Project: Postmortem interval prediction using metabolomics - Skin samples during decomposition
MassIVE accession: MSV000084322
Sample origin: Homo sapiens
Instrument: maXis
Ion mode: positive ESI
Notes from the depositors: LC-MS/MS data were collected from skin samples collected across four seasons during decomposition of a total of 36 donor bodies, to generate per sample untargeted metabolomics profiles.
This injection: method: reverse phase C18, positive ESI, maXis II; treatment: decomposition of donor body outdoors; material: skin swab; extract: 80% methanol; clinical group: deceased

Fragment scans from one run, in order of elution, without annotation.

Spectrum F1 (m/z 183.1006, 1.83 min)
97.0679 / 60
113.0646 / 57
123.0479 / 52
123.0873 / 68
125.0634 / 47
137.0869 / 47
141.9613 / 33
159.9462 / 18
165.0617 / 54
165.0888 / 100
173.8359 / 57

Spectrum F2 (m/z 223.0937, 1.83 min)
105.0085 / 6
159.9727 / 9
163.1087 / 3
167.0633 / 5
190.9208 / 7
196.0656 / 7
205.0905 / 7
207.0803 / 7
209.0830 / 11
221.0807 / 5
223.0910 / 100

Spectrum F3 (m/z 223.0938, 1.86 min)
85.0705 / 6
90.0538 / 6
121.0772 / 1
164.0658 / 3
173.9762 / 4
200.9505 / 3
206.0560 / 4
207.0942 / 6
220.0719 / 5
221.0793 / 4
223.0925 / 100

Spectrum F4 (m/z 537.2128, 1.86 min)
170.9852 / 4
225.1134 / 8
231.0450 / 3
237.0206 / 3
240.1191 / 4
262.1432 / 3
291.0849 / 4
319.1638 / 5
326.1667 / 4
337.0335 / 4
337.1054 / 100
337.1760 / 5
338.1042 / 14
339.1164 / 4
355.1832 / 5
365.0739 / 4
495.2161 / 3
535.1816 / 18

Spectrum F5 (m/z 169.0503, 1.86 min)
85.0669 / 59
109.0268 / 100
141.0551 / 51
144.9580 / 54

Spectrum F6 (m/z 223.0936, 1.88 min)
145.1024 / 2
164.0742 / 7
178.1296 / 1
205.0548 / 5
205.0928 / 3
223.0938 / 100

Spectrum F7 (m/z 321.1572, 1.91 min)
145.0850 / 41
165.1267 / 24
179.0570 / 18
190.9628 / 27
221.1168 / 20
245.1786 / 44
253.1271 / 28
261.0895 / 24
269.1360 / 30
280.1343 / 28
285.0951 / 24
303.0847 / 30
303.1316 / 100
304.1452 / 39
305.0433 / 21
307.3127 / 14
313.0693 / 27
318.8442 / 21

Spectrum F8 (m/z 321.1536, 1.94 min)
105.0246 / 10
109.0648 / 5
178.9796 / 8
203.0350 / 10
221.1109 / 8
222.0689 / 5
261.1004 / 4
279.2116 / 7
280.1688 / 5
284.0291 / 6
286.0804 / 6
293.0373 / 6
303.0884 / 6
303.1423 / 87
304.1059 / 3
304.1453 / 12
319.1483 / 6
321.1536 / 100

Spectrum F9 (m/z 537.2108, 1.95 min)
223.0855 / 4
225.1128 / 12
337.1038 / 100
338.1057 / 15
339.1124 / 3
365.1353 / 3

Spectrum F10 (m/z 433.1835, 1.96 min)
88.1167 / 10
222.0864 / 7
223.0804 / 14
224.0880 / 9
233.0744 / 100
234.0798 / 16
235.0818 / 8
246.0757 / 8
251.1118 / 5
261.1001 / 13
312.1950 / 6
313.1333 / 7
385.1329 / 8
389.1228 / 9
407.0592 / 9
412.1241 / 16
412.9456 / 6
431.2073 / 12

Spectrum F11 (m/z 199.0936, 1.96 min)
93.0718 / 9
99.0313 / 12
99.0404 / 11
121.0686 / 11
121.1058 / 4
153.0803 / 5
164.9746 / 14
170.9814 / 14
181.0892 / 13
183.0960 / 29
199.0926 / 100

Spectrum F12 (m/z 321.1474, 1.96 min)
79.0504 / 24
139.0311 / 23
139.0480 / 25
165.0452 / 23
169.0492 / 21
170.9987 / 14
231.0222 / 27
249.1864 / 18
256.0377 / 15
283.2655 / 21
303.0999 / 18
303.1408 / 50
304.0490 / 17
304.1465 / 21
305.1566 / 16
319.1353 / 28
319.1847 / 26
321.1436 / 100

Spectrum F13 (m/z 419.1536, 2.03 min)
167.1135 / 12
192.0773 / 7
211.0950 / 10
220.0371 / 8
225.1119 / 7
233.0811 / 23
235.0201 / 7
249.0708 / 7
258.0190 / 8
261.0202 / 13
261.1024 / 8
262.1213 / 8
275.0905 / 21
294.9576 / 8
318.1223 / 7
357.1501 / 21
393.0928 / 8
419.1527 / 100

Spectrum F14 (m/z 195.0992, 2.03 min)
131.9510 / 13
195.0958 / 100

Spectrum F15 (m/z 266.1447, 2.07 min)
111.0483 / 22
130.0443 / 21
147.0840 / 36
157.1003 / 23
159.0838 / 27
159.1162 / 20
165.0885 / 43
172.0932 / 58
175.1096 / 20
178.1322 / 25
189.1349 / 40
201.1254 / 37
203.1116 / 33
219.0462 / 28
229.1244 / 20
247.1184 / 100
247.2426 / 40
263.0698 / 22

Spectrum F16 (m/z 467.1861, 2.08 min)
110.0582 / 7
171.1037 / 7
183.0699 / 5
185.0619 / 5
205.0258 / 7
215.0256 / 7
223.0968 / 5
237.0953 / 6
238.0547 / 9
257.1411 / 5
261.1122 / 8
263.1187 / 5
267.1042 / 7
291.0735 / 5
301.0434 / 5
342.1115 / 5
361.0938 / 6
467.1882 / 100

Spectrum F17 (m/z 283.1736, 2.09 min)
89.0585 / 30
101.0594 / 9
105.0285 / 8
116.9902 / 7
133.0553 / 11
133.0847 / 64
134.0889 / 11
137.0483 / 7
177.1052 / 14
182.1676 / 13
195.1204 / 7
199.1779 / 9
239.1526 / 12
243.1218 / 7
263.1264 / 7
265.1476 / 8
265.2469 / 12
283.1703 / 100

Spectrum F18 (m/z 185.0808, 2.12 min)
125.0643 / 9
141.9782 / 5
153.0555 / 13
154.0443 / 9
154.0618 / 12
155.0185 / 1
166.1330 / 7
169.0844 / 8
170.0486 / 10
185.0783 / 100

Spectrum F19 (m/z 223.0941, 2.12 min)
113.0225 / 9
149.0207 / 12
165.0916 / 8
171.1213 / 10
180.1447 / 9
189.0805 / 11
219.9520 / 5
223.0911 / 100

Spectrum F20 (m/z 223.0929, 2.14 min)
162.1085 / 3
196.0991 / 11
200.9692 / 5
206.1004 / 13
218.9562 / 10
223.0929 / 100

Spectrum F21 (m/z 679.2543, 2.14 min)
315.0533 / 4
337.0119 / 5
337.1057 / 61
338.1003 / 5
339.1003 / 4
365.1374 / 100
366.1323 / 23
367.1441 / 5
469.1208 / 3
519.1761 / 3

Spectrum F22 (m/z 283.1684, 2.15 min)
85.1046 / 52
95.0851 / 49
137.0492 / 62
161.0957 / 41
167.0704 / 57
169.0871 / 52
181.0704 / 41
193.1897 / 38
200.1530 / 52
209.1924 / 60
219.0254 / 48
221.1452 / 49
232.1462 / 36
255.0171 / 62
266.1125 / 54
266.2649 / 100
267.1119 / 81
272.1717 / 40

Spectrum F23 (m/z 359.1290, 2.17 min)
132.1080 / 9
163.0427 / 16
163.0567 / 16
163.0788 / 42
181.0565 / 26
183.0868 / 10
185.0179 / 14
197.0765 / 100
208.0593 / 10
208.0931 / 11
209.0314 / 14
211.0910 / 9
223.0948 / 14
226.1116 / 10
227.0382 / 11
255.0509 / 9
343.0981 / 22
357.1962 / 24

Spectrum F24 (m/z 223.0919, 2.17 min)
125.0606 / 15
149.0986 / 12
169.0925 / 12
197.0034 / 22
203.0632 / 20
206.0357 / 12
207.1095 / 14
218.0357 / 8
223.0896 / 100

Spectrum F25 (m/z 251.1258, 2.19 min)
127.0672 / 4
133.0742 / 4
145.1021 / 4
172.1252 / 5
195.0862 / 1
228.9961 / 2
233.0807 / 5
233.1293 / 2
234.9669 / 4
235.1025 / 3
251.1243 / 100

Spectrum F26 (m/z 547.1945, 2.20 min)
163.0835 / 5
168.0216 / 5
211.0460 / 6
221.1057 / 5
233.0735 / 11
234.0785 / 5
235.0927 / 5
251.1303 / 5
253.1107 / 5
337.1075 / 100
338.0290 / 6
338.1056 / 26
347.2538 / 6
349.0752 / 5
365.1306 / 5
367.1047 / 6
385.1553 / 5
420.1283 / 5

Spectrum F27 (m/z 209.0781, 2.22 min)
105.0090 / 9
105.0377 / 7
105.0735 / 8
135.0727 / 9
149.0301 / 9
149.0502 / 21
150.0972 / 5
151.1150 / 7
153.0469 / 5
177.0587 / 10
194.0465 / 6
204.9666 / 7
209.0777 / 100

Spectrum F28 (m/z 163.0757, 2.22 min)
105.0334 / 100

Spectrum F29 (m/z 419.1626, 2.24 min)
147.0088 / 26
188.9829 / 24
207.0813 / 18
209.0744 / 32
219.0676 / 18
221.0474 / 61
221.0788 / 100
223.0599 / 18
232.1619 / 18
233.0667 / 47
234.0398 / 17
234.0883 / 21
243.2150 / 23
257.9999 / 25
258.0322 / 21
302.8261 / 23
303.0489 / 18
337.1176 / 17

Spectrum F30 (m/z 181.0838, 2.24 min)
96.0525 / 11
99.0441 / 17
105.0408 / 8
110.0817 / 14
113.0559 / 3
120.0845 / 10
123.0788 / 13
136.0617 / 10
159.9377 / 15
159.9706 / 29
163.0791 / 17
164.0773 / 6
164.1092 / 7
181.0835 / 100

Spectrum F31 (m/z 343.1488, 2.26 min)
83.9517 / 7
87.0164 / 6
105.0340 / 28
115.0901 / 6
125.0977 / 10
133.0830 / 6
163.0739 / 100
164.0688 / 14
165.0939 / 6
167.0623 / 6
177.1043 / 9
210.0825 / 7
266.8281 / 7
285.0697 / 6
310.1950 / 8
325.1163 / 12
327.2006 / 61
341.1211 / 6

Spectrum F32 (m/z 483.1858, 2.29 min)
149.0607 / 10
153.0636 / 8
158.0302 / 9
191.1143 / 9
199.0622 / 13
209.0686 / 12
239.0821 / 11
251.1196 / 19
252.1264 / 10
253.1115 / 10
267.1172 / 11
284.0691 / 9
297.1272 / 14
332.1521 / 10
338.1036 / 15
349.1062 / 11
351.0720 / 10
481.1649 / 100

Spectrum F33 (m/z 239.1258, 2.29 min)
93.0576 / 27
105.0338 / 19
137.0930 / 23
163.0687 / 85
164.0679 / 17
175.1016 / 25
177.0159 / 19
177.0946 / 24
179.0653 / 25
181.0840 / 28
195.1317 / 17
221.0533 / 24
221.1235 / 22
239.1236 / 100

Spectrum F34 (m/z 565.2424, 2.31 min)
223.0965 / 6
251.0320 / 5
251.0741 / 8
251.1241 / 100
252.1284 / 7
335.1230 / 3
337.0595 / 4
337.1014 / 12
338.0811 / 3
338.1004 / 4
349.1232 / 3
365.1339 / 13
366.1472 / 3
367.1556 / 4
385.1551 / 3

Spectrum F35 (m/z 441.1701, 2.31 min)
163.0623 / 14
185.0418 / 10
186.0257 / 13
197.1195 / 10
215.1342 / 13
221.0760 / 9
233.0821 / 43
241.1602 / 9
243.0697 / 13
251.1313 / 9
267.0590 / 10
355.1450 / 9
401.0678 / 15
407.1251 / 10
438.8730 / 10
439.1453 / 18
439.2110 / 13
441.1690 / 100

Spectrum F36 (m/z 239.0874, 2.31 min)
102.0551 / 14
104.0510 / 16
109.1069 / 12
117.0940 / 23
123.0305 / 20
123.0757 / 15
155.0778 / 18
163.0712 / 65
165.0583 / 15
175.1093 / 14
181.0327 / 10
181.0806 / 16
181.1236 / 24
206.0437 / 18
207.0674 / 20
221.1168 / 29
223.1300 / 18
239.0880 / 100

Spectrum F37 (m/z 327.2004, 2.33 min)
89.0620 / 17
107.0527 / 8
133.0706 / 12
133.0876 / 26
149.0955 / 8
177.1109 / 11
195.1022 / 8
199.0954 / 9
201.0854 / 8
212.0025 / 10
221.1268 / 10
247.1186 / 8
271.0881 / 8
273.1199 / 7
283.1753 / 13
311.1864 / 9
325.1553 / 18
327.1967 / 100

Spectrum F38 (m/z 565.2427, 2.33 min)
161.0275 / 4
167.0609 / 10
189.1322 / 8
205.0441 / 5
218.1011 / 5
226.0718 / 5
251.1256 / 100
252.1262 / 8
257.1341 / 6
310.1460 / 5
337.1042 / 14
338.1059 / 7
339.1146 / 7
365.1465 / 11
366.1049 / 6
368.1072 / 5
385.1660 / 5
386.1608 / 6

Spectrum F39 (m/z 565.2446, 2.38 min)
245.0408 / 4
249.0751 / 5
251.0804 / 8
251.1250 / 100
252.1366 / 15
253.1440 / 8
261.1037 / 6
303.0770 / 5
325.1600 / 5
337.0697 / 10
337.1061 / 21
338.1089 / 9
365.1241 / 8
385.1627 / 5
389.1659 / 5
401.0901 / 5
446.1956 / 5
563.1491 / 7

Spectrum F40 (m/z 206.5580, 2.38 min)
95.0849 / 23
121.0991 / 79
123.0738 / 82
123.1370 / 23
127.0833 / 61
135.1075 / 48
141.0975 / 100
143.9936 / 56
152.0815 / 68
162.0083 / 87
163.0804 / 71
170.0964 / 71

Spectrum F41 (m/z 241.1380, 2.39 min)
126.0592 / 100
149.1019 / 80
166.1289 / 49
167.0426 / 39
168.0694 / 46
169.0893 / 39
179.0578 / 42
179.1616 / 71
181.0676 / 42
183.0343 / 51
183.1799 / 44
205.1329 / 59
207.1058 / 50
207.1382 / 69
223.0757 / 39
224.1368 / 39
225.1080 / 44
225.1572 / 44

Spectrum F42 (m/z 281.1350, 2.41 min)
95.0885 / 9
99.0509 / 10
124.0755 / 12
124.0923 / 10
188.0247 / 9
204.0442 / 17
205.0457 / 12
229.1285 / 8
237.7965 / 10
241.0335 / 9
247.2307 / 10
265.0492 / 11
265.1411 / 13
265.2674 / 14
279.0365 / 13
279.0916 / 45
279.1222 / 15
281.1324 / 100

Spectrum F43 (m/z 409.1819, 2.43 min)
106.0296 / 6
124.0394 / 15
209.0739 / 14
210.7558 / 6
223.0888 / 6
228.1409 / 5
233.0820 / 8
238.1185 / 6
250.0705 / 8
266.0419 / 6
268.0802 / 14
340.2245 / 7
384.0841 / 5
385.1187 / 5
390.1492 / 5
407.1022 / 5
407.1833 / 27
409.1862 / 100

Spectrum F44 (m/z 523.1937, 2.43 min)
130.9717 / 7
132.1029 / 6
153.0956 / 6
181.0824 / 6
207.1111 / 5
247.0597 / 5
262.1141 / 6
267.1217 / 6
270.1046 / 5
279.1231 / 8
281.1375 / 5
283.1173 / 11
283.1453 / 8
307.0638 / 6
337.0384 / 11
337.1033 / 100
338.1038 / 19
418.1609 / 7

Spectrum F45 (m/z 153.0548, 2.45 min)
93.0349 / 36
97.0322 / 7
111.0403 / 7
125.0276 / 7
125.0656 / 41
143.9625 / 4
153.0525 / 100

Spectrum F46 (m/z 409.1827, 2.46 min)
106.0276 / 16
124.0184 / 8
124.0373 / 16
141.0511 / 10
165.0951 / 9
210.1244 / 9
211.0908 / 8
223.0934 / 9
249.1149 / 13
250.0690 / 28
268.0417 / 8
268.0782 / 32
349.1879 / 11
363.7055 / 8
407.0269 / 10
407.1867 / 100
407.3905 / 8
409.1806 / 49

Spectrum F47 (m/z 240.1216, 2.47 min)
95.0463 / 4
95.0875 / 5
105.0364 / 11
109.0593 / 4
109.0878 / 4
123.0468 / 5
126.0551 / 8
145.1068 / 4
151.0314 / 4
163.0804 / 17
164.0791 / 8
169.0830 / 5
193.1098 / 5
200.9765 / 4
205.0887 / 4
221.0864 / 4
223.1115 / 5
240.1239 / 100

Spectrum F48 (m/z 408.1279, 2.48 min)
127.0529 / 25
171.0934 / 32
189.1030 / 25
193.0858 / 28
219.0857 / 28
226.0723 / 23
237.1027 / 36
238.0846 / 29
249.1178 / 57
250.0466 / 26
250.0763 / 34
256.0657 / 28
268.0758 / 27
296.0831 / 24
349.1808 / 67
350.1942 / 27
361.1329 / 29
408.1322 / 100

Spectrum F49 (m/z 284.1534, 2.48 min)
86.0984 / 11
87.0791 / 13
109.0632 / 10
115.0732 / 14
125.0982 / 19
126.0665 / 10
153.1232 / 10
173.0886 / 14
177.1303 / 11
181.0497 / 12
192.9696 / 11
233.0700 / 11
265.1382 / 100
265.2485 / 18
267.0451 / 14
267.0707 / 13
267.1506 / 13
284.1517 / 95

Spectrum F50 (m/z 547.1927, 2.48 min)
172.1298 / 5
198.0564 / 4
217.0773 / 5
218.9824 / 4
233.0752 / 16
265.1022 / 5
267.1284 / 5
278.0470 / 4
283.1187 / 5
283.1599 / 6
305.0980 / 6
319.1743 / 5
337.1028 / 100
338.1039 / 14
339.1096 / 6
345.1518 / 5
387.1487 / 6
531.2010 / 5

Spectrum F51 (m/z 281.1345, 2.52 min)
91.0554 / 5
127.1148 / 3
157.0939 / 3
171.0666 / 4
191.0713 / 3
205.1944 / 3
221.1281 / 4
247.1287 / 7
247.2426 / 9
251.1407 / 3
262.1319 / 4
263.0809 / 4
265.1044 / 5
265.1321 / 15
265.2463 / 5
279.0935 / 5
279.1127 / 5
281.1366 / 100

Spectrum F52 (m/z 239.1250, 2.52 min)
95.0501 / 17
95.0871 / 16
101.0767 / 17
105.0395 / 16
133.0911 / 19
136.0394 / 16
139.0687 / 14
159.1089 / 17
163.0761 / 62
167.0701 / 14
187.1169 / 16
194.0779 / 17
195.0772 / 16
199.0015 / 14
208.0937 / 16
215.0303 / 17
221.1188 / 19
239.1234 / 100

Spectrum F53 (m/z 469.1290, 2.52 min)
85.0107 / 32
123.0409 / 25
149.0421 / 24
177.0565 / 50
183.0648 / 84
209.0857 / 51
223.0802 / 40
232.0164 / 29
233.0739 / 30
251.1369 / 29
261.1144 / 100
267.1259 / 32
267.1529 / 30
281.1307 / 46
283.1551 / 56
337.0819 / 25
337.1017 / 33
467.1825 / 100

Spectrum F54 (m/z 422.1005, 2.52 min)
106.0269 / 61
120.0873 / 54
139.0440 / 54
145.0518 / 54
161.0177 / 52
165.0447 / 61
183.0911 / 84
210.0846 / 63
232.0537 / 66
245.0760 / 53
301.1701 / 59
304.2026 / 52
349.1261 / 59
367.1522 / 54
377.1058 / 51
391.1530 / 68
391.1798 / 100
403.1341 / 51

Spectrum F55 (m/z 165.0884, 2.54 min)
84.9567 / 13
105.0365 / 12
149.1214 / 10
165.0894 / 100

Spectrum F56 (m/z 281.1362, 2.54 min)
95.0488 / 4
95.0856 / 4
145.0946 / 6
154.1320 / 5
167.1379 / 5
187.1046 / 4
203.0332 / 6
203.1136 / 4
209.0685 / 4
257.9943 / 4
263.1397 / 7
263.1910 / 4
265.1372 / 18
265.2216 / 6
265.2555 / 4
267.0363 / 5
279.0922 / 8
281.1353 / 100

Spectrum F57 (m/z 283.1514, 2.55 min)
86.0941 / 3
97.0997 / 3
109.0949 / 3
132.1071 / 3
140.0617 / 3
163.0211 / 3
192.0638 / 3
223.1245 / 3
233.0461 / 3
247.2299 / 4
247.2458 / 4
249.1191 / 3
265.0909 / 3
265.1388 / 13
266.1432 / 5
281.0898 / 3
281.1314 / 14
283.1503 / 100

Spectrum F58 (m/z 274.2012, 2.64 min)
125.0495 / 4
129.0489 / 4
156.9924 / 4
167.0966 / 3
175.0662 / 4
189.0391 / 3
190.0910 / 3
195.0701 / 4
208.0611 / 3
215.1270 / 61
215.1799 / 3
216.1350 / 9
217.0678 / 4
235.0954 / 4
249.0699 / 5
250.0854 / 4
257.0169 / 3
274.2004 / 100

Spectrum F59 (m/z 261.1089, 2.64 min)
111.0820 / 52
144.1093 / 58
164.0975 / 80
167.1268 / 59
168.0281 / 94
172.9996 / 68
193.0587 / 41
201.1543 / 44
201.2324 / 46
207.1394 / 42
213.0366 / 60
219.0560 / 100
225.1119 / 59
231.0535 / 40
237.0471 / 51
237.0751 / 70
244.0467 / 69
248.0632 / 42

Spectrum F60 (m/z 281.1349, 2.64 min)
107.0820 / 5
119.0447 / 5
120.0756 / 7
147.0107 / 6
153.1282 / 5
160.0754 / 5
173.0982 / 5
175.0952 / 6
195.0320 / 13
195.1727 / 5
213.0392 / 8
231.0304 / 8
249.0599 / 8
262.1519 / 5
263.1235 / 6
279.1140 / 6
279.1577 / 10
281.1335 / 100

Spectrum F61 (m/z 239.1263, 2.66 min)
111.0869 / 51
111.1047 / 65
137.1313 / 35
154.0225 / 38
163.0337 / 46
163.0720 / 100
164.0647 / 54
165.0441 / 38
179.0747 / 79
193.1164 / 26
195.1438 / 31
199.0908 / 51
220.1122 / 57
221.0380 / 47
221.1442 / 57
222.1009 / 41
223.1098 / 42

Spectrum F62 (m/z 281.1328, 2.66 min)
111.0506 / 10
156.0579 / 10
174.1127 / 81
175.1189 / 10
176.1231 / 13
183.0720 / 11
186.0813 / 19
204.0887 / 48
205.0829 / 14
205.0947 / 15
208.9968 / 12
222.1039 / 48
248.0649 / 9
249.0696 / 17
263.1331 / 15
265.2117 / 10
279.1157 / 10
281.1338 / 100

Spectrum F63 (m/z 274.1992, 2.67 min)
84.9424 / 37
103.0492 / 49
131.0467 / 33
143.1118 / 40
156.0993 / 34
174.1145 / 100
199.1096 / 34
215.0740 / 34
215.1024 / 43
216.1037 / 34
216.1314 / 62
228.1723 / 33
237.1386 / 34
239.1142 / 36
241.1292 / 34
259.1473 / 33
269.0356 / 44
272.1811 / 43

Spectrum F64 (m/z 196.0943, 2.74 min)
95.0755 / 10
105.0389 / 15
111.0323 / 16
131.0849 / 17
133.0923 / 13
141.1090 / 10
142.0983 / 9
155.1072 / 16
159.0677 / 19
161.0909 / 10
167.1048 / 19
179.1062 / 4
196.0906 / 100

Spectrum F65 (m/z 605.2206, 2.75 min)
167.0622 / 2
199.0888 / 3
247.0733 / 3
265.1501 / 4
267.0873 / 3
303.1050 / 3
323.1663 / 2
337.0986 / 9
365.1396 / 22
368.0273 / 3
395.1138 / 3
411.1972 / 2
422.1403 / 3
443.1804 / 3
444.1711 / 3
544.2208 / 3
603.2752 / 3
605.2133 / 100

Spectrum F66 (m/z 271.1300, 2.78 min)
89.0630 / 10
95.0882 / 15
97.0262 / 10
133.0951 / 11
171.1124 / 11
181.0786 / 9
196.0885 / 10
211.0578 / 11
218.0865 / 10
228.1042 / 13
233.0665 / 12
249.0746 / 13
251.0840 / 15
252.1083 / 14
253.1306 / 9
254.1792 / 11
269.2608 / 10
271.1302 / 100

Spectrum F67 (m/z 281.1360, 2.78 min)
81.0636 / 4
127.0392 / 3
138.9645 / 4
139.0379 / 6
164.0043 / 3
165.0563 / 7
165.0917 / 4
178.0021 / 4
181.1370 / 3
183.0985 / 4
201.1095 / 3
225.1213 / 4
239.0720 / 3
247.2419 / 4
255.0925 / 3
265.1414 / 4
265.2493 / 4
281.1344 / 100

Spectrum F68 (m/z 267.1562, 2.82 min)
99.0398 / 4
107.0585 / 4
133.0777 / 4
159.0816 / 10
161.0975 / 4
187.0602 / 4
187.0788 / 6
189.0934 / 8
219.0417 / 5
221.1598 / 4
231.1398 / 4
233.0958 / 5
239.0694 / 5
249.0661 / 11
249.1149 / 69
249.1469 / 8
265.1151 / 5
267.1548 / 100

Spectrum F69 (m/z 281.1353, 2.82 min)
91.0494 / 10
99.0059 / 12
115.0768 / 11
121.0316 / 18
123.0441 / 26
123.0785 / 12
166.0937 / 13
173.1290 / 20
177.0971 / 12
213.1200 / 11
247.2341 / 14
257.0772 / 11
263.1393 / 12
265.1112 / 16
265.1520 / 23
265.2517 / 15
279.0738 / 11
281.1377 / 100

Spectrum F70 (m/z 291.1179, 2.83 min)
105.0310 / 11
119.0639 / 11
120.0813 / 11
147.0716 / 13
149.0597 / 12
161.0616 / 12
163.0748 / 10
165.1089 / 9
195.0771 / 13
201.1167 / 13
220.0406 / 13
227.1501 / 10
255.0769 / 14
264.0490 / 14
265.0468 / 12
273.1124 / 11
273.1398 / 12
291.1155 / 100

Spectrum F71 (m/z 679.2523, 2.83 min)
167.0702 / 6
255.0548 / 3
268.0945 / 3
304.1691 / 3
312.0981 / 3
323.1466 / 3
337.1053 / 50
338.0765 / 8
338.1090 / 11
339.1622 / 4
349.1629 / 4
365.1359 / 100
365.1983 / 4
366.1364 / 18
367.1622 / 5
369.2166 / 3

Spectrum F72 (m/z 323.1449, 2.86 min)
109.0672 / 73
123.1170 / 54
130.0491 / 58
151.0054 / 61
171.0454 / 75
175.0374 / 60
183.1091 / 100
196.0585 / 70
201.0586 / 62
242.1142 / 56
262.1113 / 55
264.0497 / 56
266.0994 / 81
283.1872 / 60
305.1819 / 67
306.1681 / 56
319.0477 / 56
321.1839 / 76

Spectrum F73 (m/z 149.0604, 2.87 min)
105.0252 / 23
105.0668 / 13
132.0901 / 11
149.0576 / 100

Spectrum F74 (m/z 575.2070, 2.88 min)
125.0982 / 11
167.1042 / 10
183.0699 / 15
230.0679 / 7
233.0777 / 15
249.1072 / 12
261.1048 / 34
281.1373 / 8
299.7140 / 8
328.2622 / 8
337.1060 / 51
338.0869 / 10
341.1574 / 9
365.1264 / 64
366.1153 / 14
366.1482 / 32
572.2990 / 11
575.2028 / 100
